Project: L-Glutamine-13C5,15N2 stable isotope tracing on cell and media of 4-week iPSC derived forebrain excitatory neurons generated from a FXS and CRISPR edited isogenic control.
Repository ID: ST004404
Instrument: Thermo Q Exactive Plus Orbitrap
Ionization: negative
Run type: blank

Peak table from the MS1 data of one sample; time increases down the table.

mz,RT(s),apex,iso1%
408.016,439,1.7e5,-
513.168,439,8.5e4,-
369.004,439,8.0e4,-
315.985,441,3.1e5,-
384.050,441,2.9e5,-
170.832,441,1.7e5,-
394.958,441,1.6e5,-
240.003,441,1.6e5,-
406.018,441,1.5e5,-
258.075,441,1.1e5,-
329.153,441,1.0e5,-
220.992,441,7.7e4,-
269.015,441,7.2e4,-
272.974,441,7.0e4,-
438.965,441,6.5e4,-
469.118,441,6.3e4,-
134.060,441,6.3e4,-
514.171,441,5.0e4,-
325.095,441,2.7e5,-
470.115,441,2.1e5,-
386.047,441,1.2e5,-
653.191,441,9.6e4,21
564.191,441,5.4e4,-
85.028,442,5.3e5,-
424.127,442,2.0e5,21
161.025,442,1.9e5,-
323.038,442,1.5e5,-
292.140,442,1.5e5,-
248.054,442,1.1e5,-
352.088,442,1.1e5,-
174.059,442,1.0e5,-
387.154,442,9.6e4,-
360.031,442,9.4e4,-
108.901,442,9.0e4,-
158.846,442,8.9e4,-
347.009,442,8.6e4,-
349.006,442,8.3e4,-
277.932,442,7.3e4,-
236.060,442,6.6e4,-
296.054,442,6.5e4,-
534.198,442,6.5e4,-
257.239,442,5.6e4,-
380.093,442,5.4e4,-
360.988,442,5.1e4,-
420.955,442,5.0e4,-
287.912,442,3.0e5,8
430.065,442,2.4e5,20
328.168,442,2.0e5,13
362.028,442,1.3e5,-
264.091,442,1.1e5,-
379.083,442,9.7e4,-
259.921,442,8.8e4,-
290.906,442,6.6e4,-
378.152,442,5.9e4,-
209.934,443,5.3e5,-
377.086,443,3.2e5,-
310.902,443,3.0e5,16
233.924,443,3.0e5,-
364.889,443,3.0e5,24
132.867,443,3.0e5,-
216.045,443,2.8e5,-
154.946,443,2.7e5,-
336.899,443,2.7e5,23
146.045,443,2.5e5,-
194.082,443,2.1e5,-
268.902,443,2.1e5,-
234.921,443,2.0e5,-
164.839,443,1.8e5,-
134.864,443,1.7e5,-
314.126,443,1.6e5,-
254.939,443,1.4e5,-
146.866,443,1.3e5,-
152.071,443,1.3e5,-
329.923,443,1.3e5,-
278.125,443,1.3e5,-
257.925,443,1.2e5,-
212.928,443,1.1e5,-
422.070,443,1.1e5,-
292.068,443,1.0e5,-
384.038,443,1.0e5,-
508.043,443,8.4e4,-
270.798,443,8.2e4,-
193.035,443,7.9e4,-
324.099,443,7.1e4,-
545.145,443,6.5e4,-
380.906,443,6.2e4,-
417.180,443,5.8e4,-
253.942,443,5.6e4,-
294.083,443,5.6e4,-
291.120,443,5.5e4,-
385.054,443,5.5e4,-
335.902,443,5.1e4,-
276.932,444,3.6e5,-
252.941,444,2.7e5,-
311.912,444,2.2e5,-
406.902,444,1.1e5,-
270.899,444,9.3e4,-
429.069,444,8.6e4,-
330.060,444,7.3e4,-
234.062,444,6.1e4,-
386.035,444,5.0e4,-
284.049,445,5.1e5,-
258.921,445,5.0e5,-
288.090,445,4.5e5,16
117.018,445,4.1e5,-
163.839,445,3.8e5,-
232.083,445,3.7e5,-
165.836,445,3.6e5,-
246.057,445,3.3e5,-
220.082,445,3.1e5,-
262.093,445,2.5e5,17
162.841,445,2.3e5,-
363.023,445,2.3e5,-
197.957,445,2.1e5,-
303.049,445,2.1e5,21
211.931,445,2.0e5,-
292.892,445,1.9e5,-
295.050,445,1.7e5,-
346.891,445,1.6e5,-
163.039,445,1.5e5,-
144.869,445,1.5e5,-
152.883,445,1.5e5,-
289.908,445,1.5e5,-
297.047,445,1.3e5,-
150.886,445,1.2e5,-
234.930,445,1.2e5,-
346.879,445,1.1e5,-
268.801,445,1.1e5,-
122.060,445,1.0e5,-
420.014,445,9.2e4,-
275.935,445,8.9e4,-
313.000,445,8.4e4,-
261.055,445,8.1e4,-
266.804,445,7.3e4,-
251.945,445,7.2e4,-
370.869,445,7.1e4,-
348.888,445,6.9e4,-
260.078,445,6.6e4,-
267.066,445,6.4e4,-
279.955,445,6.3e4,-
267.035,445,6.1e4,-
329.100,445,5.6e4,-
258.039,445,5.3e4,-
251.004,445,1.2e5,-
335.043,445,1.1e5,-
294.994,445,9.7e4,-
372.971,445,8.4e4,-
386.094,445,8.0e4,-
383.081,445,6.8e4,-
340.047,445,5.3e4,-
207.068,446,5.5e5,-
146.035,446,4.8e5,-
173.046,446,4.7e5,-
214.073,446,3.7e5,-
210.078,446,3.6e5,-
134.048,446,3.6e5,-
384.078,446,2.8e5,24
196.062,446,2.6e5,-
155.035,446,1.9e5,-
239.105,446,1.8e5,-
230.068,446,1.6e5,-
338.050,446,1.5e5,-
188.093,446,1.3e5,-
462.055,446,1.2e5,-
187.097,446,1.2e5,-
227.105,446,1.1e5,-
88.003,446,9.5e4,-
252.088,446,9.1e4,-
178.072,446,9.0e4,-
280.137,446,7.7e4,-
234.089,446,7.0e4,-
273.111,446,6.9e4,-
242.104,447,1.4e5,-
198.078,448,5.4e5,-
74.023,448,4.7e5,-
177.077,448,4.6e5,-
184.062,448,4.1e5,-
125.034,448,4.0e5,-
116.024,448,3.8e5,-
216.089,448,3.6e5,-
164.046,448,3.4e5,-
201.078,448,3.2e5,-
152.046,448,3.2e5,-
228.089,448,2.9e5,-
166.061,448,2.9e5,-
224.094,448,2.9e5,-
135.066,448,2.8e5,-
111.019,448,2.8e5,-
188.057,448,2.7e5,-
213.089,448,2.7e5,-
134.071,448,2.5e5,-
150.030,448,2.4e5,-
120.019,448,2.4e5,-
203.093,448,2.4e5,-
138.030,448,2.4e5,-
151.061,448,2.1e5,-
178.061,448,2.0e5,-
361.008,448,2.0e5,-
140.045,448,1.9e5,-
94.003,448,1.9e5,-
